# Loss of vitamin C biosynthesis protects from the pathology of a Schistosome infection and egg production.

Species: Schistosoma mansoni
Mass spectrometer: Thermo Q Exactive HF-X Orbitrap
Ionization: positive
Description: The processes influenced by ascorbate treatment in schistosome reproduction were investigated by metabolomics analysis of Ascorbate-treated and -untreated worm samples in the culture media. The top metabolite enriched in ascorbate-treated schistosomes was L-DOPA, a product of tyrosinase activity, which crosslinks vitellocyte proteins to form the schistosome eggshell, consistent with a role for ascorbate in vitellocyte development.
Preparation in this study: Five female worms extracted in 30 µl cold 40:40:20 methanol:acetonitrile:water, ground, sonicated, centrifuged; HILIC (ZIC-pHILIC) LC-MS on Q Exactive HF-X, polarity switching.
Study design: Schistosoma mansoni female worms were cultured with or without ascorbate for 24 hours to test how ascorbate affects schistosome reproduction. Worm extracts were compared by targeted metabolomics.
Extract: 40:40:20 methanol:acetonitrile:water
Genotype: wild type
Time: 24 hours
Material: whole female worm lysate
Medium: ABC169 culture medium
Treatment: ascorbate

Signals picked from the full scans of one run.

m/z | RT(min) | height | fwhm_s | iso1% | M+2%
190.107 | 13.89 | 5.9e4 | 45 | - | -
209.153 | 13.89 | 5.3e4 | 42 | - | -
166.051 | 13.89 | 5.0e4 | 35 | - | -
161.092 | 13.89 | 4.8e4 | 12 | - | -
85.028 | 13.89 | 3.7e4 | 14 | - | -
590.424 | 13.91 | 7.9e4 | 30 | - | -
154.044 | 13.91 | 5.6e4 | 10 | - | -
129.074 | 13.91 | 5.1e4 | 47 | - | -
375.902 | 13.91 | 4.4e4 | 9 | - | -
370.120 | 13.91 | 3.5e4 | 10 | - | -
433.329 | 13.91 | 3.5e4 | 9 | - | -
375.936 | 13.93 | 2.3e5 | 76 | - | -
430.087 | 13.93 | 1.5e5 | 29 | - | -
245.071 | 13.93 | 6.5e4 | 53 | - | -
445.118 | 13.95 | 1.3e6 | 159 | - | -
452.879 | 13.95 | 2.1e5 | 94 | - | -
311.944 | 13.95 | 7.8e4 | 20 | - | -
167.081 | 13.95 | 6.6e4 | 52 | - | -
331.044 | 13.95 | 5.2e4 | 23 | - | -
297.959 | 13.95 | 5.1e4 | 14 | - | -
239.138 | 13.95 | 4.7e4 | 29 | - | -
554.814 | 13.95 | 4.6e4 | 14 | - | -
119.126 | 13.95 | 4.5e4 | 12 | - | -
165.065 | 13.95 | 4.4e4 | 19 | - | -
185.050 | 13.97 | 8.8e4 | 10 | - | -
224.063 | 13.97 | 4.6e4 | 16 | - | -
83.060 | 13.99 | 2.2e6 | 7 | - | -
74.096 | 13.99 | 1.8e6 | 36 | - | -
120.102 | 13.99 | 1.0e5 | 29 | - | -
117.102 | 13.99 | 8.4e4 | 19 | - | -
145.097 | 13.99 | 6.2e4 | 41 | - | -
222.054 | 13.99 | 6.0e4 | 28 | - | -
344.227 | 13.99 | 5.7e4 | 21 | - | -
388.253 | 13.99 | 4.1e4 | 10 | - | -
182.190 | 13.99 | 3.1e4 | 13 | - | -
88.076 | 14.01 | 2.4e6 | 46 | - | -
104.070 | 14.01 | 2.1e6 | 61 | 3 | -
111.055 | 14.01 | 4.5e5 | 101 | - | -
106.086 | 14.01 | 3.9e5 | 224 | - | -
212.101 | 14.01 | 1.3e5 | 23 | - | -
148.096 | 14.01 | 6.9e4 | 27 | - | -
151.096 | 14.01 | 6.4e4 | 9 | - | -
156.041 | 14.01 | 5.9e4 | 27 | - | -
132.076 | 14.01 | 5.8e4 | 32 | - | -
214.099 | 14.01 | 5.0e4 | 19 | - | -
142.086 | 14.01 | 4.3e4 | 9 | - | -
299.977 | 14.03 | 1.3e5 | 98 | - | -
374.902 | 14.04 | 2.3e5 | 98 | - | -
118.084 | 14.04 | 1.2e5 | 20 | - | -
431.084 | 14.04 | 1.0e5 | 31 | - | -
145.008 | 14.04 | 8.8e4 | 64 | - | -
212.089 | 14.04 | 8.4e4 | 12 | - | -
269.106 | 14.04 | 6.5e4 | 65 | - | -
239.148 | 14.04 | 6.2e4 | 53 | - | -
263.027 | 14.04 | 6.0e4 | 7 | - | -
508.001 | 14.04 | 4.9e4 | 19 | - | -
188.092 | 14.04 | 4.0e4 | 7 | - | -
453.879 | 14.04 | 3.8e4 | 10 | - | -
227.060 | 14.06 | 4.8e5 | 131 | - | -
198.000 | 14.06 | 2.6e5 | 112 | - | -
262.977 | 14.06 | 6.5e4 | 21 | - | -
87.044 | 14.06 | 6.4e4 | 78 | - | -
186.081 | 14.06 | 3.0e4 | 5 | - | -
275.977 | 14.08 | 2.1e5 | 103 | - | -
212.099 | 14.08 | 1.7e5 | 16 | - | -
158.081 | 14.08 | 8.3e4 | 65 | - | -
140.107 | 14.08 | 5.9e4 | 32 | - | -
74.060 | 14.08 | 5.3e4 | 30 | - | -
385.152 | 14.10 | 1.8e5 | 60 | - | -
434.866 | 14.10 | 4.9e4 | 14 | - | -
70.066 | 14.10 | 4.6e4 | 25 | - | -
331.044 | 14.12 | 7.1e4 | 28 | - | -
464.142 | 14.14 | 3.1e5 | 47 | - | -
225.042 | 14.14 | 1.3e5 | 45 | - | -
404.175 | 14.14 | 8.2e4 | 38 | - | -
149.071 | 14.14 | 5.2e4 | 14 | - | -
199.107 | 14.14 | 5.2e4 | 14 | - | -
698.253 | 14.14 | 5.0e4 | 25 | - | -
518.316 | 14.14 | 4.7e4 | 23 | - | -
356.069 | 14.14 | 4.6e4 | 19 | - | -
150.058 | 14.14 | 3.5e4 | 13 | - | -
141.065 | 14.16 | 6.8e4 | 19 | - | -
212.164 | 14.16 | 6.4e4 | 69 | - | -
175.089 | 14.16 | 3.7e4 | 9 | - | -
314.917 | 14.18 | 8.6e4 | 58 | - | -
148.060 | 14.18 | 6.4e4 | 21 | - | -
122.106 | 14.18 | 6.0e4 | 73 | - | -
117.066 | 14.18 | 5.1e4 | 7 | - | -
161.050 | 14.18 | 5.0e4 | 39 | - | -
212.089 | 14.20 | 7.4e4 | 13 | - | -
150.112 | 14.20 | 5.4e4 | 20 | - | -
166.051 | 14.20 | 5.2e4 | 15 | - | -
297.959 | 14.20 | 5.0e4 | 9 | - | -
123.055 | 14.22 | 2.5e6 | 20 | - | -
131.081 | 14.22 | 1.9e5 | 90 | - | -
95.085 | 14.22 | 8.8e4 | 29 | - | -
258.021 | 14.22 | 7.7e4 | 80 | - | -
265.007 | 14.22 | 7.2e4 | 34 | - | -
122.056 | 14.22 | 6.7e4 | 61 | - | -
212.039 | 14.22 | 6.7e4 | 24 | - | -
154.044 | 14.22 | 6.0e4 | 13 | - | -
241.154 | 14.22 | 3.8e4 | 22 | - | -
108.044 | 14.22 | 3.5e4 | 10 | - | -
307.017 | 14.24 | 8.8e4 | 43 | - | -
496.866 | 14.24 | 6.1e4 | 27 | - | -
351.936 | 14.26 | 1.7e5 | 94 | - | -
322.077 | 14.26 | 4.7e4 | 10 | - | -
190.071 | 14.26 | 4.6e4 | 21 | - | -
212.153 | 14.26 | 4.4e4 | 8 | - | -
156.990 | 14.26 | 4.3e4 | 6 | - | -
239.105 | 14.28 | 8.5e4 | 29 | - | -
239.027 | 14.28 | 7.8e4 | 35 | - | -
698.253 | 14.28 | 5.0e4 | 8 | - | -
572.825 | 14.28 | 4.5e4 | 17 | - | -
212.100 | 14.30 | 1.7e5 | 22 | - | -
225.411 | 14.30 | 8.6e4 | 23 | - | -
70.066 | 14.30 | 5.7e4 | 14 | - | -
206.077 | 14.30 | 5.3e4 | 12 | - | -
314.146 | 14.30 | 5.2e4 | 22 | - | -
188.092 | 14.30 | 4.4e4 | 12 | - | -
199.000 | 14.30 | 3.5e4 | 22 | - | -
562.343 | 14.30 | 3.3e4 | 8 | - | -
281.967 | 14.32 | 1.9e5 | 57 | - | -
334.960 | 14.32 | 7.6e4 | 54 | - | -
138.055 | 14.32 | 7.3e4 | 15 | - | -
274.993 | 14.32 | 7.3e4 | 19 | - | -
365.206 | 14.32 | 6.3e4 | 57 | - | -
98.071 | 14.32 | 3.2e4 | 12 | - | -
298.943 | 14.33 | 2.5e5 | 93 | - | -
85.084 | 14.33 | 5.0e4 | 14 | - | -
297.959 | 14.33 | 4.9e4 | 9 | - | -
94.045 | 14.33 | 4.2e4 | 10 | - | -
376.936 | 14.33 | 3.9e4 | 14 | - | -
346.981 | 14.35 | 9.3e4 | 46 | - | -
359.027 | 14.35 | 7.1e4 | 66 | - | -
303.213 | 14.35 | 4.6e4 | 31 | - | -
405.198 | 14.37 | 1.1e5 | 10 | - | -
185.092 | 14.37 | 8.3e4 | 7 | - | -
136.086 | 14.37 | 7.4e4 | 41 | - | -
190.107 | 14.37 | 6.3e4 | 12 | - | -
139.050 | 14.37 | 5.3e4 | 24 | - | -
153.063 | 14.37 | 4.5e4 | 13 | - | -
157.133 | 14.37 | 4.3e4 | 13 | - | -
210.997 | 14.37 | 4.1e4 | 15 | - | -
357.926 | 14.37 | 3.1e4 | 9 | - | -
462.145 | 14.39 | 1.3e6 | 157 | 28 | -
204.044 | 14.39 | 1.2e6 | 80 | - | -
222.000 | 14.39 | 6.6e5 | 116 | - | -
268.103 | 14.39 | 5.1e5 | 312 | - | -
390.876 | 14.39 | 1.8e5 | 95 | - | -
79.990 | 14.39 | 1.6e5 | 50 | - | -
113.090 | 14.39 | 1.3e5 | 15 | - | -
293.988 | 14.39 | 9.8e4 | 15 | - | -
213.123 | 14.39 | 7.0e4 | 36 | - | -
156.113 | 14.39 | 6.5e4 | 24 | - | -
109.101 | 14.39 | 5.5e4 | 16 | - | -
508.001 | 14.39 | 5.4e4 | 9 | - | -
94.065 | 14.39 | 4.4e4 | 13 | - | -
186.075 | 14.39 | 4.1e4 | 16 | - | -
540.327 | 14.39 | 3.9e4 | 13 | - | -
235.079 | 14.39 | 3.7e4 | 9 | - | -
105.070 | 14.39 | 3.6e4 | 10 | - | -
104.992 | 14.41 | 1.1e5 | 47 | - | -
212.089 | 14.41 | 1.1e5 | 8 | - | -
148.039 | 14.41 | 4.9e4 | 14 | - | -
75.100 | 14.41 | 4.8e4 | 16 | - | -
214.099 | 14.41 | 4.6e4 | 15 | - | -
96.922 | 14.41 | 3.5e4 | 13 | - | -
83.060 | 14.43 | 1.8e6 | 6 | - | -
111.044 | 14.43 | 8.3e4 | 8 | - | -
127.050 | 14.43 | 7.1e4 | 58 | - | -
448.116 | 14.43 | 7.0e4 | 66 | - | -
145.133 | 14.43 | 6.0e4 | 17 | - | -
117.066 | 14.43 | 4.4e4 | 8 | - | -
562.341 | 14.43 | 4.2e4 | 7 | - | -
122.078 | 14.45 | 7.4e4 | 8 | - | -
220.966 | 14.45 | 6.4e4 | 14 | - | -
236.148 | 14.45 | 4.8e4 | 10 | - | -
77.071 | 14.45 | 3.6e4 | 5 | - | -
402.178 | 14.47 | 3.9e5 | 158 | - | -
223.063 | 14.47 | 2.9e5 | 75 | - | -
367.910 | 14.47 | 8.2e4 | 29 | - | -
72.044 | 14.47 | 7.6e4 | 58 | - | -
284.221 | 14.47 | 5.8e4 | 25 | - | -
137.065 | 14.47 | 5.8e4 | 25 | - | -
170.117 | 14.47 | 4.8e4 | 12 | - | -
170.096 | 14.47 | 4.5e4 | 17 | - | -
77.822 | 14.47 | 2.9e4 | 6 | - | -
162.034 | 14.49 | 5.8e5 | 63 | - | -
190.071 | 14.49 | 4.2e4 | 6 | - | -
155.154 | 14.49 | 4.2e4 | 25 | - | -
186.081 | 14.49 | 3.4e4 | 20 | - | -
77.868 | 14.62 | 1.0e3 | 9 | - | -
300.472 | 14.69 | 1.6e3 | 12 | - | -
77.845 | 14.80 | 9.1e2 | 9 | - | -
77.811 | 14.82 | 1.0e3 | 8 | - | -
225.409 | 14.89 | 3.7e3 | 11 | - | -
77.879 | 15.02 | 1.3e3 | 13 | - | -
77.811 | 15.02 | 1.2e3 | 19 | - | -
77.822 | 15.09 | 1.3e3 | 42 | - | -
77.879 | 15.14 | 1.3e3 | 59 | - | -
77.811 | 15.74 | 9.7e2 | 12 | - | -
77.869 | 15.76 | 1.0e3 | 8 | - | -
77.845 | 15.76 | 9.4e2 | 13 | - | -
77.823 | 15.94 | 1.5e3 | 71 | - | -
300.472 | 15.94 | 1.2e3 | 12 | - | -
300.470 | 16.19 | 1.8e3 | 117 | - | -
77.812 | 16.26 | 1.2e3 | 12 | - | -
225.412 | 16.30 | 4.1e3 | 36 | - | -
77.823 | 16.42 | 1.4e3 | 75 | - | -
77.880 | 16.93 | 1.2e3 | 54 | - | -
77.868 | 16.96 | 1.3e3 | 23 | - | -
300.470 | 17.02 | 2.0e3 | 213 | - | -
225.411 | 17.13 | 4.1e3 | 57 | - | -
300.472 | 17.16 | 1.8e3 | 9 | - | -
77.879 | 17.18 | 1.1e3 | 11 | - | -
77.812 | 17.63 | 1.1e3 | 20 | - | -
77.880 | 17.70 | 1.2e3 | 24 | - | -
77.822 | 18.12 | 1.6e3 | 142 | - | -
77.867 | 18.21 | 1.5e3 | 170 | - | -
77.811 | 18.21 | 1.3e3 | 104 | - | -
300.472 | 18.26 | 1.8e3 | 34 | - | -
77.879 | 18.73 | 1.7e3 | 61 | - | -
300.472 | 18.86 | 1.5e3 | 12 | - | -
225.412 | 18.91 | 3.8e3 | 9 | - | -
77.845 | 18.93 | 1.2e3 | 12 | - | -
225.410 | 18.98 | 4.1e3 | 20 | - | -
77.844 | 19.58 | 9.4e2 | 13 | - | -
77.878 | 19.72 | 1.2e3 | 55 | - | -
300.470 | 19.90 | 1.7e3 | 55 | - | -
77.812 | 19.94 | 1.3e3 | 8 | - | -
77.845 | 20.06 | 1.1e3 | 20 | - | -
77.822 | 20.10 | 1.3e3 | 36 | - | -
77.809 | 20.46 | 1.2e3 | 58 | - | -
77.844 | 20.50 | 1.1e3 | 11 | - | -
300.470 | 20.53 | 1.9e3 | 58 | - | -
77.878 | 20.73 | 1.3e3 | 42 | - | -
77.865 | 20.86 | 1.3e3 | 67 | - | -
77.820 | 20.95 | 1.4e3 | 101 | - | -
77.843 | 21.16 | 1.3e3 | 38 | - | -
77.877 | 21.18 | 1.3e3 | 27 | - | -
225.413 | 21.29 | 3.8e3 | 27 | - | -
77.842 | 21.76 | 1.1e3 | 19 | - | -
77.864 | 21.87 | 1.2e3 | 19 | - | -
225.411 | 21.90 | 4.0e3 | 47 | - | -
77.808 | 21.96 | 1.2e3 | 24 | - | -
77.842 | 22.03 | 1.1e3 | 12 | - | -
77.876 | 22.10 | 1.2e3 | 32 | - | -
89.505 | 22.41 | 8.9e2 | 11 | - | -
77.865 | 22.46 | 1.3e3 | 19 | - | -
77.877 | 22.50 | 1.5e3 | 61 | - | -
77.809 | 22.55 | 1.2e3 | 22 | - | -
225.413 | 22.57 | 3.2e3 | 9 | - | -
300.470 | 22.57 | 1.8e3 | 63 | - | -
225.410 | 22.73 | 4.1e3 | 27 | - | -
77.820 | 22.84 | 1.5e3 | 34 | - | -
77.865 | 22.89 | 1.3e3 | 24 | - | -
77.809 | 23.22 | 9.4e2 | 8 | - | -
225.411 | 23.31 | 3.9e3 | 54 | - | -
77.876 | 23.49 | 1.3e3 | 43 | - | -
77.808 | 23.49 | 1.2e3 | 27 | - | -
225.413 | 23.65 | 3.4e3 | 24 | - | -
77.865 | 23.65 | 1.6e3 | 96 | - | -
124.087 | 23.69 | 2.8e3 | 12 | - | -
300.470 | 23.76 | 2.0e3 | 93 | - | -
225.410 | 24.05 | 4.0e3 | 22 | - | -
77.842 | 24.10 | 1.2e3 | 34 | - | -
300.472 | 24.14 | 1.7e3 | 12 | - | -
77.819 | 24.30 | 1.5e3 | 132 | - | -
77.808 | 24.30 | 9.4e2 | 16 | - | -
124.087 | 24.39 | 3.2e3 | 28 | - | -
300.470 | 24.57 | 1.7e3 | 23 | - | -
77.841 | 24.68 | 9.8e2 | 16 | - | -
77.864 | 24.82 | 1.2e3 | 5 | - | -
77.807 | 24.86 | 9.4e2 | 13 | - | -
225.410 | 24.97 | 4.0e3 | 24 | - | -
77.865 | 25.15 | 1.3e3 | 18 | - | -
77.808 | 25.33 | 1.1e3 | 24 | - | -
77.865 | 25.47 | 9.9e2 | 13 | - | -
77.809 | 25.51 | 1.0e3 | 30 | - | -
225.411 | 25.54 | 4.1e3 | 55 | - | -
77.820 | 25.58 | 1.4e3 | 55 | - | -
300.472 | 25.90 | 1.6e3 | 49 | - | -
77.877 | 26.05 | 1.3e3 | 38 | - | -
77.843 | 26.10 | 1.1e3 | 16 | - | -
77.809 | 26.19 | 1.3e3 | 15 | - | -
77.866 | 26.28 | 1.4e3 | 35 | - | -
77.820 | 26.30 | 1.4e3 | 30 | - | -
225.412 | 26.39 | 4.1e3 | 49 | - | -
77.808 | 26.41 | 1.1e3 | 11 | - | -
223.063 | 26.68 | 2.9e3 | 4 | - | -
77.809 | 26.70 | 1.0e3 | 12 | - | -
